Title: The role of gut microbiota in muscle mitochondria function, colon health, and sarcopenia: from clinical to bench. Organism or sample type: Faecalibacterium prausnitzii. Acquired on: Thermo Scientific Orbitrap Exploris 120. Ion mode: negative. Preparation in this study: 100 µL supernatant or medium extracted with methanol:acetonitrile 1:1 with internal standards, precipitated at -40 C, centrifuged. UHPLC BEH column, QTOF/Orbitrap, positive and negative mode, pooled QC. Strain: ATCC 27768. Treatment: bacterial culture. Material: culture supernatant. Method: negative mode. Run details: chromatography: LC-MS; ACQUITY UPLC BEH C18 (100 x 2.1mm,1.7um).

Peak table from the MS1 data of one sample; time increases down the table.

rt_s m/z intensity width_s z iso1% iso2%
8 283.3 3.7e5 3 - - -
9 255.2 6.5e5 9 1 20 2
13 288.7 8.8e5 3 - - -
13 114.9 8.1e5 3 - - -
13 286.7 6.8e5 3 - - -
13 285.7 5.5e5 3 - - -
13 284.7 5.1e5 3 - - -
13 287.7 4.9e5 3 - - -
13 282.7 4.8e5 3 - - -
13 116.9 3.7e5 3 - - -
14 255.0 4.6e5 3 - - -
14 666.1 1.6e5 2 - - -
14 377.1 2.3e6 4 - - -
14 277.0 1.1e6 3 - - -
14 351.1 5.7e5 3 - - -
14 145.0 5.5e5 4 - - -
14 191.0 5.3e5 4 - - -
14 371.1 5.0e5 9 - - -
14 273.0 3.9e5 3 - - -
14 272.0 3.5e5 3 - - -
14 257.0 2.3e5 4 - - -
15 321.0 2.8e6 3 1 15 -
15 293.2 2.7e6 3 - - -
15 231.0 2.6e6 4 - - -
15 153.0 1.2e6 3 - - -
15 107.1 7.3e5 3 - - -
15 315.0 6.5e5 4 - - -
15 381.2 2.5e5 3 - - -
15 81.0 1.4e5 7 - - -
16 230.0 2.8e6 3 - - -
16 307.1 1.2e6 3 1 24 -
16 233.0 9.4e5 5 - - -
16 183.0 8.8e5 3 - - -
16 337.2 8.0e5 5 - - -
16 417.2 7.9e5 2 - - -
16 97.0 6.3e5 7 - - -
16 289.0 5.5e5 3 - - -
16 421.2 5.4e5 2 - - -
16 271.0 4.5e5 3 - - -
16 393.1 3.7e5 3 - - -
16 665.4 3.1e5 3 - - -
16 275.0 2.8e5 3 - - -
16 357.0 2.6e5 7 - - -
16 379.1 2.3e5 3 - - -
16 305.0 2.2e5 4 - - -
16 332.9 1.7e5 8 - - -
16 126.9 1.2e6 3 - - -
17 165.0 2.4e6 3 - - -
17 323.1 8.1e5 4 - - -
17 91.0 7.5e5 4 - - -
17 281.0 7.3e5 3 - - -
17 396.2 6.8e5 7 - - -
17 129.0 5.9e5 3 - - -
18 223.0 2.6e6 3 1 19 -
18 229.1 2.4e6 3 - - -
18 194.0 1.4e6 3 - - -
18 119.0 1.0e6 3 - - -
18 257.2 6.6e5 4 - - -
18 190.1 6.5e5 8 - - -
18 202.0 3.5e5 6 - - -
18 154.0 3.4e5 5 - - -
18 322.2 2.8e5 4 - - -
18 653.5 1.9e5 3 - - -
18 128.1 1.7e6 3 - - -
18 175.0 1.3e6 3 - - -
18 196.0 7.0e5 3 - - -
18 209.1 6.8e5 3 - - -
18 204.0 5.5e5 3 - - -
18 389.2 4.7e5 3 - - -
18 428.3 3.9e5 5 - - -
18 244.0 2.7e5 5 - - -
19 195.1 2.6e6 3 - - -
19 87.0 1.9e6 3 - - -
19 83.0 1.3e6 3 - - -
19 125.0 8.4e5 3 - - -
19 473.2 8.4e5 3 - - -
19 207.0 8.3e5 2 - - -
19 107.0 7.9e5 4 - - -
19 184.0 5.9e5 4 - - -
19 195.0 4.7e5 2 - - -
20 180.1 2.3e6 3 - - -
20 172.1 1.7e6 3 - - -
20 151.0 1.7e6 3 - - -
20 214.1 1.3e6 2 - - -
20 140.0 1.3e6 3 - - -
20 135.0 1.2e6 3 - - -
20 198.1 1.1e6 2 - - -
20 244.1 1.1e6 2 - - -
20 206.1 1.1e6 3 - - -
20 248.1 1.0e6 4 - - -
20 174.0 1.0e6 3 - - -
20 278.1 9.4e5 3 - - -
20 279.1 7.5e5 3 - - -
20 193.1 5.5e5 2 - - -
20 570.5 4.9e5 2 1 52 -
20 269.2 4.0e5 3 - - -
20 221.1 3.3e5 3 - - -
20 286.1 2.8e5 5 - - -
20 292.1 2.6e5 5 - - -
20 350.2 1.6e5 3 - - -
20 368.2 1.5e5 5 - - -
20 447.1 1.5e5 3 - - -
20 399.3 1.2e5 5 - - -
20 199.2 2.7e6 3 - - -
20 277.1 2.6e6 5 - - -
20 281.2 2.3e6 3 - - -
20 298.2 1.8e6 3 - - -
20 227.2 1.8e6 3 - - -
20 124.0 1.8e6 2 - - -
20 178.1 1.2e6 3 - - -
20 123.0 9.5e5 2 - - -
20 253.2 8.6e5 3 - - -
20 243.1 8.6e5 4 - - -
20 299.2 8.6e5 4 - - -
20 181.1 8.6e5 4 - - -
20 284.1 8.5e5 3 - - -
20 227.1 7.3e5 3 - - -
20 356.2 7.1e5 2 - - -
20 269.1 6.7e5 4 1 26 -
20 241.2 6.5e5 3 - - -
20 185.1 6.5e5 3 - - -
20 208.1 5.2e5 4 - - -
20 152.1 4.2e5 3 - - -
20 236.1 4.2e5 3 - - -
20 332.1 4.1e5 5 - - -
20 358.2 2.4e5 4 - - -
20 431.1 2.3e5 4 - - -
20 163.0 1.9e5 5 - - -
20 372.1 1.7e5 9 - - -
21 143.1 1.4e6 4 - - -
21 225.1 1.3e6 4 - - -
21 156.1 6.7e5 3 - - -
21 210.0 5.1e5 3 - - -
21 142.0 2.4e5 5 - - -
22 319.1 1.3e6 4 - - -
22 340.1 1.0e6 3 - - -
22 535.3 8.7e5 3 - - -
22 317.0 2.7e5 3 - - -
22 569.2 2.3e5 3 - - -
22 281.1 4.4e5 4 - - -
22 115.0 1.9e5 7 - - -
23 341.1 1.2e6 3 - - -
23 363.1 5.1e5 3 - - -
23 423.1 1.9e5 3 - - -
23 304.1 1.5e5 5 - - -
24 91.0 2.7e6 3 - - -
24 357.1 2.5e5 4 - - -
24 362.1 2.1e5 7 - - -
24 315.1 1.8e6 3 - - -
24 87.0 1.8e6 7 - - -
25 155.1 1.6e6 3 - - -
25 79.9 7.3e5 5 - - -
25 114.0 6.0e5 4 - - -
25 339.1 3.1e5 4 - - -
25 95.9 1.6e5 3 - - -
26 232.0 2.9e6 3 - - -
26 281.2 2.4e6 4 - - -
26 351.2 1.4e6 3 - - -
26 253.2 1.3e6 2 - - -
26 381.1 1.3e6 3 - - -
26 178.1 1.3e6 3 - - -
26 279.2 1.0e6 4 - - -
26 226.1 9.8e5 7 - - -
26 212.1 6.8e5 6 - - -
26 365.3 4.4e5 3 - - -
26 544.4 4.3e5 2 - - -
26 160.0 4.2e5 7 - - -
26 354.1 4.2e5 3 - - -
26 128.9 1.7e6 5 - - -
26 83.0 1.5e6 3 - - -
26 102.0 1.4e6 3 - - -
26 389.1 9.4e5 2 - - -
26 191.1 7.9e5 3 - - -
26 337.2 7.8e5 4 - - -
26 227.1 7.6e5 5 - - -
26 409.1 6.4e5 3 - - -
26 217.1 6.3e5 7 - - -
27 94.0 2.4e6 3 - - -
27 189.0 2.2e6 4 - - -
27 113.0 1.9e6 5 - - -
27 332.1 1.8e6 2 1 35 -
27 197.0 1.6e6 3 - - -
27 163.0 1.3e6 3 - - -
27 177.0 1.2e6 7 - - -
27 252.1 9.6e5 3 - - -
27 267.1 9.6e5 2 - - -
27 150.1 9.0e5 3 - - -
27 563.2 5.9e5 7 - - -
27 265.1 5.8e5 2 - - -
27 266.1 2.7e5 3 - - -
28 199.1 2.7e6 4 - - -
28 136.0 1.3e6 5 - - -
28 220.1 7.6e5 5 - - -
28 336.1 7.5e5 6 - - -
28 350.1 2.5e5 5 - - -
28 254.1 2.8e6 3 - - -
28 382.1 2.6e6 2 - - -
28 236.1 2.3e6 3 - - -
28 341.1 2.1e6 5 1 19 -
28 165.0 1.7e6 8 - - -
